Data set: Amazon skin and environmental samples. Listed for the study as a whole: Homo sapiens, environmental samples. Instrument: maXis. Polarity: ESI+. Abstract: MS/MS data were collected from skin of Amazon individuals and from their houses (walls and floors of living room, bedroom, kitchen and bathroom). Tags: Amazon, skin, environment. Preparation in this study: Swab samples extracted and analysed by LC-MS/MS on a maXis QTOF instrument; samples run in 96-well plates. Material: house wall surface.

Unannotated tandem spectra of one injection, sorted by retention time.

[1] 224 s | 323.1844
127.0740 21
135.0803 30
143.1051 19
179.1029 25
181.1223 28
191.1046 19
197.0824 22
217.1231 19
279.1572 18
287.1559 21
289.1807 20
305.1754 33
321.1630 37
323.1816 100

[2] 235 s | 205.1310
141.0340 8
145.0655 11
145.1026 7
149.0955 6
152.0547 6
169.1318 7
171.0411 7
173.0583 18
178.1183 16
187.1114 6
189.0882 6
189.1320 6
190.0595 15
205.1290 100

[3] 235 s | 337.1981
109.0657 5
123.0816 7
125.0934 6
151.1131 6
153.0892 7
163.1137 6
174.1019 5
177.1290 5
183.0961 5
195.1004 5
319.1854 5
335.1827 21
335.2853 7
337.1983 100

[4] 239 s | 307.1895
109.0649 29
123.0808 58
135.0804 49
155.1034 29
165.1290 31
205.1227 29
209.1551 28
223.1263 27
290.2090 35
291.1970 77
291.2495 31
305.1414 26
305.1829 35
307.1903 100

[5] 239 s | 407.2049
157.0843 19
195.0983 22
207.1006 21
231.1215 31
233.1541 23
249.1451 22
251.1253 33
263.1280 20
321.1833 20
388.2511 21
389.1976 26
389.2335 26
405.2268 44
407.2064 100

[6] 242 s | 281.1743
109.0739 34
121.1010 36
123.1199 37
127.0773 35
127.1120 59
155.1060 95
159.1247 35
161.0762 43
169.0887 36
177.0911 81
183.1064 53
245.1545 50
263.1649 100
263.1965 36

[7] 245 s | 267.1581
89.0639 13
93.0706 17
95.0843 14
97.0670 13
99.0430 15
155.1032 12
162.0718 15
163.1150 15
191.1026 17
209.0794 13
233.1477 15
249.1435 31
251.1608 12
267.1564 100

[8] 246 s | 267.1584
86.0965 8
125.0955 8
127.0711 9
145.1025 11
159.1178 8
167.1053 10
182.1114 8
206.1006 12
209.1152 16
213.1273 9
249.1474 19
249.1842 12
251.1603 21
267.1576 100

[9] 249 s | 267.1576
125.0975 10
127.0726 8
133.0995 9
135.0799 10
165.0917 11
169.0913 8
181.1208 9
191.1100 10
209.1169 10
213.1670 8
250.1493 8
251.1278 10
251.1687 9
267.1556 100

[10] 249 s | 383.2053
99.0434 84
111.0804 80
137.0967 66
165.0908 84
175.0439 93
181.1223 65
183.0999 70
193.1199 71
249.1500 100
265.1377 65
267.1595 65
365.2413 82
381.2256 87
383.2084 71

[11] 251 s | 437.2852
141.0903 13
149.0959 12
196.0789 10
202.1250 9
205.0828 13
209.1181 10
211.1327 9
251.1621 10
379.2018 16
403.2471 11
417.2468 13
419.2762 12
435.2357 65
437.2877 100

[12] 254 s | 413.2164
99.0435 20
109.1017 25
125.0950 41
137.0953 19
153.0916 25
155.1073 23
183.1043 21
209.1179 21
267.1538 19
379.2439 20
393.2285 22
395.2453 20
397.2218 19
413.2135 100

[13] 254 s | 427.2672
109.0651 17
111.0774 16
123.0796 12
131.0868 14
165.1274 11
175.1337 18
209.1163 11
239.1314 12
275.1606 12
307.1860 12
395.2351 11
407.2137 14
425.2475 25
427.2657 100

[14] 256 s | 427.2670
99.0436 31
111.0804 23
123.0463 21
123.0784 25
127.0763 23
165.0557 32
165.0917 24
167.1108 23
223.1322 22
309.1670 23
409.2608 31
425.2112 25
425.2455 22
427.2641 100

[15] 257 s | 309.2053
99.0808 13
107.0818 13
125.0947 16
163.1110 22
181.1232 12
211.1695 13
223.1330 17
273.1853 16
275.1992 21
291.1958 33
293.1745 15
293.2105 18
307.1885 29
309.2032 100

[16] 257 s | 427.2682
117.0889 50
123.0838 46
125.0961 52
127.0757 61
149.0937 55
153.0895 44
167.1081 43
175.1317 51
211.1318 47
377.2681 58
391.2493 44
409.2534 62
425.2520 60
427.2625 100

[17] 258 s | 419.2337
95.0494 34
125.0955 28
171.1007 24
191.0684 29
213.1141 34
223.1311 23
227.1266 50
231.1223 100
235.1417 22
245.1378 95
383.2038 54
401.2200 48
401.2562 37
417.2272 37

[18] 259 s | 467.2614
163.1147 15
183.1005 15
187.0757 15
239.0877 18
251.1240 33
309.1674 27
431.2766 18
447.2411 16
447.2798 17
449.2588 20
449.2917 16
465.2432 66
465.2778 36
467.2592 100

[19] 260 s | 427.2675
99.0451 74
107.0876 59
121.1013 56
125.0955 66
133.1011 68
143.1073 50
147.0839 45
175.1334 54
391.2483 51
409.2605 62
410.2706 47
425.2542 52
425.3163 58
427.2612 100

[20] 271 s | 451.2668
165.0884 6
183.0980 7
203.1047 6
245.1513 8
251.1269 8
267.1528 12
288.2007 6
307.1610 6
363.2125 6
415.2412 6
431.2728 6
433.2571 9
449.2489 46
451.2643 100

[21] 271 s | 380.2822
105.0676 4
123.1175 4
127.0754 3
149.0945 3
169.0832 4
192.1387 10
205.1230 4
214.1186 5
251.1605 3
282.3156 100
283.3189 28
362.2517 4
378.2618 4
380.2836 5

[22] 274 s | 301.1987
109.0642 8
139.1106 6
160.0835 5
163.1036 4
176.1591 5
185.0844 5
185.1231 5
198.1080 6
223.1374 6
247.1800 5
251.1419 5
265.1805 10
293.1260 4
301.2002 100

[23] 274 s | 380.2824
109.1009 4
133.0816 4
133.1003 4
137.0999 4
149.0961 4
165.0926 5
167.1039 4
209.1243 4
275.1590 4
282.3171 100
283.3175 22
333.2032 4
378.2365 4
380.2844 10

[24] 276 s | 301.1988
76.0413 8
129.0735 9
137.0976 9
151.1146 8
220.1253 8
223.1680 8
231.0473 8
237.1943 11
239.2878 8
265.2153 12
279.1805 10
282.1497 8
282.2053 8
301.2001 100

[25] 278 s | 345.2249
107.0841 4
119.0855 4
125.0970 7
126.1046 3
141.0871 3
155.1029 6
165.1281 4
167.1056 4
169.0832 5
183.0995 5
193.1177 4
205.1076 4
310.2156 4
345.2246 100

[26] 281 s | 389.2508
93.0693 5
99.0420 4
119.0855 4
143.1077 8
149.0240 4
165.0872 5
183.0997 4
183.1350 4
187.1355 4
227.1292 4
231.2253 4
313.1736 4
387.2365 4
389.2506 100

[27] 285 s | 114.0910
96.0802 7
114.0911 100

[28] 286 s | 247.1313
95.0896 18
103.0367 17
117.0722 17
138.9754 19
149.1001 19
172.0940 23
175.0926 22
201.1612 17
202.1041 34
205.1311 20
212.1810 19
227.0964 18
231.1257 20
247.1286 100

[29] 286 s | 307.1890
99.0449 49
107.0858 37
127.0748 46
131.0851 53
141.0948 37
141.1684 37
179.1042 37
181.0836 37
207.1366 45
273.1859 57
289.1789 43
291.1950 63
305.1741 73
307.1878 100

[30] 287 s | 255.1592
121.1031 17
139.0774 16
153.1006 18
159.1215 17
177.1288 19
181.0825 24
195.1404 100
236.0956 18
236.1214 17
236.2161 17
239.1664 23
246.1387 17
252.1353 16
255.1559 79

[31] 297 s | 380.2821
121.0994 7
125.0598 7
149.0980 7
157.0946 7
209.1167 10
217.1581 8
237.1394 7
249.1511 8
282.3145 100
283.3179 18
347.2112 9
378.1954 8
378.2282 7
380.2878 7

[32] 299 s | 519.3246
125.0964 21
184.0738 18
189.1099 11
227.1283 12
246.1415 14
279.1539 13
336.1948 11
417.2653 10
461.2872 19
501.2804 12
501.3197 15
516.3036 11
517.3117 49
519.3268 100

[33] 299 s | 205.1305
101.0612 14
116.0720 13
123.1155 12
130.0851 13
132.0950 14
141.0913 13
147.1187 11
176.0932 12
178.1198 23
186.1118 20
187.0813 11
187.1112 14
194.0880 13
205.1292 100

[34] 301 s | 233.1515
87.0427 8
93.0687 9
148.0846 7
151.0778 9
163.0526 8
171.1369 8
172.0963 19
173.1219 7
175.0551 8
186.0790 8
202.1154 9
207.1405 9
209.0764 8
233.1510 100

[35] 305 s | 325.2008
99.0783 84
113.0987 54
137.0942 61
163.1129 65
165.0872 74
175.1472 55
191.1053 66
193.0857 54
209.1166 56
289.1785 72
291.1945 100
307.1902 70
309.2094 84
323.1745 71

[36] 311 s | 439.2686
95.0488 14
95.0850 14
125.0944 25
149.1267 23
157.1064 15
167.1062 14
171.1028 14
183.0997 21
195.1054 15
221.1537 15
421.2625 16
423.2337 23
437.2518 20
439.2674 100

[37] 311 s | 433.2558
99.0835 6
151.1094 6
175.1286 6
183.1040 6
217.0849 9
227.1355 6
229.1410 7
243.1525 6
277.1772 6
279.7849 6
375.2195 6
415.2604 9
431.2667 13
433.2548 100

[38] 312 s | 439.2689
95.0495 17
97.1010 20
99.0460 16
111.0791 18
121.0965 17
149.1330 16
195.1433 19
223.1352 19
227.1230 32
423.2343 22
437.2466 28
437.2593 17
437.2771 21
439.2677 100

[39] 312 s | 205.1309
87.0454 20
95.0877 21
105.0728 20
127.0733 20
141.0881 19
144.1055 26
164.0697 21
173.0540 22
174.1017 22
181.0932 17
187.1057 17
194.1045 22
202.1098 22
205.1328 100

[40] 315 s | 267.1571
81.0713 9
123.1175 14
133.0995 12
153.0882 10
162.0944 9
167.1095 10
171.1044 13
188.0885 9
209.1154 10
213.0476 11
250.1030 12
250.1497 14
251.2021 20
267.1586 100

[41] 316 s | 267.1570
93.0667 6
123.1164 6
153.0266 8
166.1002 7
167.1021 6
191.0660 6
195.1317 7
231.1480 6
233.1579 7
238.2144 10
249.1857 16
251.1647 13
251.2019 9
267.1560 100

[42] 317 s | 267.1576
95.0826 11
111.0813 10
117.0915 9
152.0544 9
155.0305 16
167.1073 15
207.1347 9
249.1427 17
250.1848 13
251.1593 13
251.1996 14
255.0319 10
256.8289 9
267.1557 100

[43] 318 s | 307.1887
147.1233 18
151.0950 18
163.1110 25
171.1187 23
209.1223 19
273.1821 30
289.1767 34
289.2170 20
291.1993 23
293.2108 18
305.1669 20
305.2143 20
305.2873 21
307.1873 100

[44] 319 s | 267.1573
81.0696 7
93.0677 8
111.0792 9
119.0877 8
133.1081 9
139.1135 8
159.1240 8
175.1525 8
183.1052 8
209.1216 8
248.1232 8
249.1432 12
249.1858 14
267.1570 100

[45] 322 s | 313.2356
99.0791 17
123.0800 22
135.1167 17
167.1063 23
175.1524 16
183.1420 18
185.1173 15
211.1659 15
221.0788 22
277.2173 19
279.2279 36
295.2257 32
297.2489 17
313.2342 100

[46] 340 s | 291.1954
101.0944 35
133.0838 31
149.0230 40
151.0984 43
152.1097 28
170.0774 31
173.1323 43
187.1055 32
205.1224 31
211.1310 26
217.1589 30
273.1872 35
275.1895 30
291.1931 100

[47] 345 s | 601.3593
125.0976 57
169.1185 72
171.1030 51
227.1282 100
245.1365 47
338.2775 80
387.2372 47
395.2453 73
413.2155 48
441.2510 51
565.3372 98
566.3312 60
583.3462 92
599.3593 82

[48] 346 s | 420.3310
109.0841 18
109.1025 28
120.0642 38
127.1093 24
132.0649 25
145.1022 26
149.0951 20
151.1111 28
249.1418 24
374.3240 21
383.2644 19
403.3068 19
404.2941 26
420.3329 100

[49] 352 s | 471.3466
93.0711 25
137.1311 31
149.0934 32
245.1489 25
247.1677 31
257.1554 23
405.1640 26
428.1835 25
435.3238 30
436.3134 24
453.2937 24
453.3360 47
454.3384 47
471.3413 100

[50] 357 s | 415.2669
105.0727 7
111.0830 12
141.0903 10
149.0976 10
169.1040 13
190.1336 8
201.1527 8
227.1667 9
227.2071 10
257.1603 8
395.2776 9
396.3117 8
397.3137 11
415.2642 100

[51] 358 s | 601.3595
101.0611 28
171.1013 39
227.1299 100
228.1280 45
239.1246 37
277.1763 26
397.2228 54
413.2538 77
415.2350 65
416.2404 29
581.3233 36
583.3398 31
585.3265 51
599.3653 26

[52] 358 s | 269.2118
95.0845 41
99.0844 43
109.1021 58
125.0976 43
133.1045 40
135.0867 42
149.1330 53
159.1103 51
167.1062 41
168.0740 40
211.1720 40
229.2274 40
251.1997 84
252.2039 100

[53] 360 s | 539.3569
109.0627 51
109.0994 49
143.1078 100
151.1102 71
163.1099 53
227.1688 55
245.1349 56
503.3301 62
519.3311 57
519.3659 63
522.3448 68
523.3533 56
537.3447 55
539.3559 59

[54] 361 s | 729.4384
101.0644 35
171.1019 51
213.1118 43
227.1279 100
228.1340 29
275.1979 39
293.2117 32
401.2181 66
441.2358 28
555.3144 33
693.4193 57
708.4299 33
709.4393 41
727.4318 42

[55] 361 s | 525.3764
99.0807 50
107.0835 64
137.0958 64
143.1086 76
147.1136 50
151.1127 50
223.1655 60
227.1279 59
227.1690 50
471.3421 67
489.3526 79
505.3505 69
507.3687 100
523.3084 68

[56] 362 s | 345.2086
96.0932 23
121.1004 26
155.1146 17
159.1163 21
161.1365 17
201.1702 17
215.0720 20
263.1662 16
290.2530 18
291.2734 16
326.2713 18
327.1989 26
329.1957 21
345.2080 100

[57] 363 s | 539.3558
107.0834 94
163.1116 92
171.1004 64
241.1423 51
265.1437 56
463.3013 67
468.3034 57
503.3340 66
505.3515 81
520.3434 56
521.3413 100
523.3523 86
537.3403 81
539.3517 81

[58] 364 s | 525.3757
93.0682 49
107.0838 56
125.0944 71
127.1127 74
143.1056 86
157.1202 44
171.1134 47
181.1257 43
199.1472 43
211.1683 49
489.3606 77
490.3546 78
505.3417 100
507.2546 45

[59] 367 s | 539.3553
123.0816 47
125.0965 69
127.1116 48
177.1266 50
181.1258 43
209.1525 100
227.1264 40
227.1664 38
281.1806 39
503.3338 77
521.3440 50
522.3571 54
523.3625 54
537.3401 59

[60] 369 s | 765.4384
125.0974 24
127.0768 23
171.1042 21
193.1214 25
227.1288 47
291.1877 30
351.2169 32
363.1803 19
685.4477 19
731.4471 18
762.4036 24
763.4172 23
763.4678 23
765.4373 100
